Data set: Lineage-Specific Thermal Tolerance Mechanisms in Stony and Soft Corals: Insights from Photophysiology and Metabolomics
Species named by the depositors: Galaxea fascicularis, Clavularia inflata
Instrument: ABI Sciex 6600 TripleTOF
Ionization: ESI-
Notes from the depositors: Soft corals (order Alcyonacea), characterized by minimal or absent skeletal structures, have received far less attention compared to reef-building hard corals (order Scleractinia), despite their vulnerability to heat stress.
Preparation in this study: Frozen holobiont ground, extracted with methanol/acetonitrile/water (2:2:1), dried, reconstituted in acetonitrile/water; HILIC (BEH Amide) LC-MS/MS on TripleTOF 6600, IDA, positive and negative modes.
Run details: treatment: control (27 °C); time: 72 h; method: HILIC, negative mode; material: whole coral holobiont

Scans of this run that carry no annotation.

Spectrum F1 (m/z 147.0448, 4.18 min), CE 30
mass/charge = 61.9895
Abund = 1.000

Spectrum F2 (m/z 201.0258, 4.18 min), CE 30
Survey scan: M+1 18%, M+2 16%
mass/charge = 59.0143
Abund = 1.000

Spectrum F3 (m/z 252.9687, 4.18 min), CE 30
mass/charge = 174.9360
Abund = 1.000

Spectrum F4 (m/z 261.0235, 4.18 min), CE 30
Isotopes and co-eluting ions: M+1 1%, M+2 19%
mass/charge = 201.0038
Abund = 1.000

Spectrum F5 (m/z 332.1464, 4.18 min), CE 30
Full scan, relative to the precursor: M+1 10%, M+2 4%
mass/charge = 130.0887 183.0516 41.9989
Abund = 1.000 0.890 0.284

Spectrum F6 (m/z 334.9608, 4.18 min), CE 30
mass/charge = 232.9241 158.9565 274.9476 176.9762
Abund = 1.000 0.826 0.815 0.654

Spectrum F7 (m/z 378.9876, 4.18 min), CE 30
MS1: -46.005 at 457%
mass/charge = 217.0078 258.9644 318.9890 220.9953 300.9588 59.0149
Abund = 1.000 0.888 0.758 0.757 0.736 0.587

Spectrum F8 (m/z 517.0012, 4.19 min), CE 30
mass/charge = 217.0000 416.9527 472.9033 359.0278 375.0052 59.0118
Abund = 1.000 0.555 0.394 0.343 0.175 0.070

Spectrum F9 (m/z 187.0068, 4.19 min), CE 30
mass/charge = 59.0173
Abund = 1.000

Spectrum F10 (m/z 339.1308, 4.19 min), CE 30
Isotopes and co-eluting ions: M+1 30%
mass/charge = 94.0281
Abund = 1.000

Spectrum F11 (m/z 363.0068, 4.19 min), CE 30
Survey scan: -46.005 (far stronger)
mass/charge = 221.0072 303.0861 61.9866
Abund = 1.000 0.439 0.265

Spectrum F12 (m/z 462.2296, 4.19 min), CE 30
mass/charge = 200.1440 164.0770 388.1855 200.1341
Abund = 1.000 0.905 0.696 0.500

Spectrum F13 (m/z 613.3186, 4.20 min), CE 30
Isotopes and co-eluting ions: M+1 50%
mass/charge = 613.3195 569.2749
Abund = 1.000 0.043

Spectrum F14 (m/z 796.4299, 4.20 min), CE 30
mass/charge = 796.4306 796.4633
Abund = 1.000 0.409

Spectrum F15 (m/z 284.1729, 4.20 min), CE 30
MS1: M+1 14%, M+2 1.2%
mass/charge = 61.9893 183.1101 202.0285 59.0131 158.0382 59.0179 138.0949 94.0315
Abund = 1.000 0.493 0.388 0.280 0.229 0.175 0.107 0.044

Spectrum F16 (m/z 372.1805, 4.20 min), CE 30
mass/charge = 187.0752 143.0836 125.0743 258.1127 212.0755 88.0419 372.1757 130.0518 214.1220 183.0833 61.9882
Abund = 1.000 0.942 0.661 0.361 0.328 0.264 0.217 0.192 0.165 0.152 0.044

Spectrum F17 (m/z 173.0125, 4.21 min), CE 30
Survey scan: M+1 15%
mass/charge = 136.9410 136.9307
Abund = 1.000 0.500

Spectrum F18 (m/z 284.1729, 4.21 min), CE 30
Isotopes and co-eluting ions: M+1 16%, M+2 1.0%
mass/charge = 61.9889 59.0148 62.9870 202.0291
Abund = 1.000 0.697 0.576 0.258

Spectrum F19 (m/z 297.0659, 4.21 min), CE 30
mass/charge = 218.9422 66.0003 233.9984
Abund = 1.000 0.769 0.414

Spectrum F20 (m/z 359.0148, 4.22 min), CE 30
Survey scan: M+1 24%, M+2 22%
mass/charge = 217.0044 59.0137 201.0279 173.0132 156.9838 157.0358
Abund = 1.000 0.409 0.237 0.161 0.077 0.049

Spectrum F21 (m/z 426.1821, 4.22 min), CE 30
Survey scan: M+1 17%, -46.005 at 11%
mass/charge = 307.1238 290.1071 306.1311 59.0166
Abund = 1.000 0.972 0.799 0.175

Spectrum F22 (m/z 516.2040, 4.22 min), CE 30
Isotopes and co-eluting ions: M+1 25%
mass/charge = 516.1885 516.2068 516.2259
Abund = 1.000 0.750 0.500

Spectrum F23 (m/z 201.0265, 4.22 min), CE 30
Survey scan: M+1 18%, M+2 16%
mass/charge = 59.0143
Abund = 1.000

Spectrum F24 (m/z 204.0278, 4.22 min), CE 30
mass/charge = 59.0147 61.9890 60.0202 61.0180
Abund = 1.000 0.738 0.323 0.163

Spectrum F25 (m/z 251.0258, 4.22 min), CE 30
mass/charge = 61.9864
Abund = 1.000

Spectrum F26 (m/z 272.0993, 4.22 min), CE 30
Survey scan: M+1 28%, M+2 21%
mass/charge = 130.0884
Abund = 1.000

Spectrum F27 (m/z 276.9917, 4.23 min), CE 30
mass/charge = 216.9513
Abund = 1.000

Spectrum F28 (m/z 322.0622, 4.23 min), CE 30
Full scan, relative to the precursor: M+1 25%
mass/charge = 147.0461 59.0148
Abund = 1.000 0.238

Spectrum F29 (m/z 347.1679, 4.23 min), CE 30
mass/charge = 248.9790 61.9900 59.0129
Abund = 1.000 0.499 0.035

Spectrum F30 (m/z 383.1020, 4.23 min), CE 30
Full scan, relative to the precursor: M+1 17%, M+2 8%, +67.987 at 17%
mass/charge = 201.0241 59.0131 159.0159 61.9876
Abund = 1.000 0.697 0.508 0.397

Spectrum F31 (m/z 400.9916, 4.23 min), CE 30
mass/charge = 130.0868
Abund = 1.000

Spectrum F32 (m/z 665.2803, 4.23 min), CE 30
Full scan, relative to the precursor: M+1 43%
mass/charge = 249.0577 128.0327
Abund = 1.000 0.221

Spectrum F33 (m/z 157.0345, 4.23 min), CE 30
mass/charge = 59.0135
Abund = 1.000

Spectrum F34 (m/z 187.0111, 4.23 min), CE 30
mass/charge = 59.0145
Abund = 1.000

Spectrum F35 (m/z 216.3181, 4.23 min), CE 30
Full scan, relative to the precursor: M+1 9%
mass/charge = 59.0131
Abund = 1.000

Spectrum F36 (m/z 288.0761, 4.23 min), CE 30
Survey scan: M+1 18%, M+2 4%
mass/charge = 130.0868 226.0347
Abund = 1.000 0.303

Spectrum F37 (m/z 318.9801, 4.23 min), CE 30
mass/charge = 217.0032 176.9705 158.9593 257.0132 130.9983
Abund = 1.000 0.903 0.713 0.363 0.259

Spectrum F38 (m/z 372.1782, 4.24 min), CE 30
mass/charge = 187.0730 130.0903
Abund = 1.000 0.139

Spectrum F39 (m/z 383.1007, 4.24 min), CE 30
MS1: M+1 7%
mass/charge = 301.0162 115.0233 173.9990 87.0079 256.9289 61.9865
Abund = 1.000 0.927 0.760 0.538 0.462 0.454

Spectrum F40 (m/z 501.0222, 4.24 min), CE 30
mass/charge = 217.0072 359.0146 336.9511
Abund = 1.000 0.677 0.394

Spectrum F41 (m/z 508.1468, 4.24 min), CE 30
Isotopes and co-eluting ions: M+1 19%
mass/charge = 241.0792 141.0167 113.0229 139.0346
Abund = 1.000 0.250 0.118 0.052

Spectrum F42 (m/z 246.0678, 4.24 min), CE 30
mass/charge = 142.9695
Abund = 1.000

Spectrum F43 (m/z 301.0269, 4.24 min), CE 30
mass/charge = 159.0155 201.0251 59.0142 174.9880 61.9909
Abund = 1.000 0.234 0.228 0.131 0.104

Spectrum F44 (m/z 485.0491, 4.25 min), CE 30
mass/charge = 201.0226 59.0145
Abund = 1.000 0.181

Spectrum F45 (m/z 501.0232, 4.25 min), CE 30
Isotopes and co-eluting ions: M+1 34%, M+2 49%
mass/charge = 217.0030 359.0055 201.0234 359.0269 359.0492
Abund = 1.000 0.350 0.335 0.126 0.056

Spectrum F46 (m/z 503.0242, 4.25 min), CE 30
mass/charge = 216.9997 361.0063 440.8999 203.0247 383.1143 66.9827 59.0152 359.0022 201.0222
Abund = 1.000 0.611 0.300 0.255 0.210 0.146 0.124 0.102 0.101

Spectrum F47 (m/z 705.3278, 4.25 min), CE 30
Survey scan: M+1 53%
mass/charge = 415.1539 415.1353
Abund = 1.000 0.800

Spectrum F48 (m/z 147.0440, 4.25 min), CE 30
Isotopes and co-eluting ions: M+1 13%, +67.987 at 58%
mass/charge = 61.9896
Abund = 1.000

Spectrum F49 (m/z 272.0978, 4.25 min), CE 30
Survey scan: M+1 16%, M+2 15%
mass/charge = 130.0888 212.0793 61.9914 41.9976
Abund = 1.000 0.144 0.136 0.048

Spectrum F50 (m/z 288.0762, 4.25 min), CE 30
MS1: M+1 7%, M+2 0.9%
mass/charge = 130.0865 226.0358 59.0142 226.0453
Abund = 1.000 0.061 0.041 0.040

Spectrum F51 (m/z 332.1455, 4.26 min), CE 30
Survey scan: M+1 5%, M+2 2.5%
mass/charge = 130.0853 110.0266 135.0167 41.9976
Abund = 1.000 0.788 0.582 0.081

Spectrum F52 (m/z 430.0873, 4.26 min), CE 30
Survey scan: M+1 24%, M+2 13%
mass/charge = 288.0765 130.0898 201.0271 59.0139 272.0874 61.9873 217.0117
Abund = 1.000 0.219 0.102 0.083 0.079 0.057 0.053

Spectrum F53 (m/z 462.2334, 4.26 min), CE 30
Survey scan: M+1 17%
mass/charge = 169.0871 218.1037 388.1860 388.2030 164.0759 216.9979 218.0074 59.0133 72.9903 401.9809 370.1759 151.0732
Abund = 1.000 0.600 0.515 0.486 0.186 0.171 0.129 0.111 0.099 0.087 0.056 0.036

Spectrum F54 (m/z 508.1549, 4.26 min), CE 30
mass/charge = 241.0797 141.0180 323.0851 113.0184 383.0880 421.2709
Abund = 1.000 0.132 0.102 0.039 0.039 0.035

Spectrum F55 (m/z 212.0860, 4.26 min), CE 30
mass/charge = 130.0886
Abund = 1.000

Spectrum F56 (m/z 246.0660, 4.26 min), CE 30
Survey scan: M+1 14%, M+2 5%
mass/charge = 130.0869 98.9730 165.0191
Abund = 1.000 0.872 0.375

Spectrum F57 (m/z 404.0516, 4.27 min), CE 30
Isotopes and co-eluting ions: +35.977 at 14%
mass/charge = 300.9530 228.0541
Abund = 1.000 0.174

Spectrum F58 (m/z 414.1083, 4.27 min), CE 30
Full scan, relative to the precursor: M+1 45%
mass/charge = 272.0950 130.0904 201.0232
Abund = 1.000 0.083 0.069

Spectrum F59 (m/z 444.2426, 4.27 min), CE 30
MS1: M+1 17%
mass/charge = 414.2383 414.2191 444.2448 61.9881 382.2442 313.2271 130.0865
Abund = 1.000 0.306 0.288 0.064 0.053 0.048 0.047

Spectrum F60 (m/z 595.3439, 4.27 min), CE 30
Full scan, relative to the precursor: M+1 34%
mass/charge = 595.3442 412.2544 182.0781 296.1606
Abund = 1.000 0.141 0.017 0.011

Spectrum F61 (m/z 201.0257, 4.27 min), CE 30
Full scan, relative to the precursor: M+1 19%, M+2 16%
mass/charge = 59.0147
Abund = 1.000

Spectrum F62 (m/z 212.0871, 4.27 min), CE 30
mass/charge = 130.0896 130.0774 59.0162
Abund = 1.000 0.316 0.213

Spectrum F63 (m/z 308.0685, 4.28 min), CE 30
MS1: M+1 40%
mass/charge = 61.9890 230.0326
Abund = 1.000 0.963
